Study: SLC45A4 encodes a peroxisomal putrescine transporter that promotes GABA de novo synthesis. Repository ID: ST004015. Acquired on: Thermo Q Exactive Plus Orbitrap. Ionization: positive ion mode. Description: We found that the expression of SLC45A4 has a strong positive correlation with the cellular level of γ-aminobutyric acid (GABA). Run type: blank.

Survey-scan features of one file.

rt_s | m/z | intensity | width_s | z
920 | 342.238 | 2.2e4 | 53 | -
921 | 85.042 | 2.4e4 | 6 | -
922 | 299.109 | 2.3e4 | 13 | -
922 | 212.935 | 2.1e4 | 13 | -
923 | 302.243 | 2.2e4 | 29 | -
925 | 466.979 | 3.1e4 | 85 | -
925 | 188.117 | 2.9e4 | 72 | -
925 | 85.042 | 2.6e4 | 5 | -
925 | 91.053 | 2.2e4 | 32 | -
926 | 432.898 | 2.7e4 | 51 | -
926 | 427.990 | 3.2e4 | 153 | -
926 | 444.931 | 2.5e4 | 144 | -
926 | 542.965 | 2.3e4 | 22 | -
926 | 388.253 | 2.1e4 | 79 | -
929 | 85.042 | 2.2e4 | 2 | -
929 | 166.054 | 2.1e4 | 20 | -
929 | 173.078 | 3.4e4 | 49 | -
930 | 526.934 | 2.4e4 | 49 | -
931 | 85.042 | 2.6e4 | 3 | -
931 | 508.990 | 2.6e4 | 35 | -
932 | 442.961 | 2.7e4 | 106 | -
933 | 225.997 | 2.1e4 | 18 | -
933 | 183.061 | 2.2e4 | 27 | -
933 | 102.034 | 2.1e4 | 10 | -
934 | 411.009 | 3.0e4 | 113 | -
934 | 176.023 | 2.4e4 | 24 | -
935 | 323.002 | 2.9e4 | 38 | -
935 | 257.932 | 2.4e4 | 17 | -
935 | 117.114 | 3.6e4 | 72 | -
935 | 84.081 | 2.6e4 | 50 | -
935 | 119.126 | 2.2e4 | 42 | -
936 | 584.976 | 2.9e4 | 35 | -
937 | 95.061 | 2.4e4 | 99 | -
937 | 496.956 | 2.2e4 | 14 | -
937 | 175.001 | 4.2e4 | 22 | -
937 | 225.072 | 4.8e4 | 26 | -
937 | 204.016 | 2.7e4 | 26 | -
938 | 157.974 | 2.6e4 | 30 | -
938 | 188.175 | 2.4e4 | 24 | -
938 | 116.986 | 4.1e4 | 26 | -
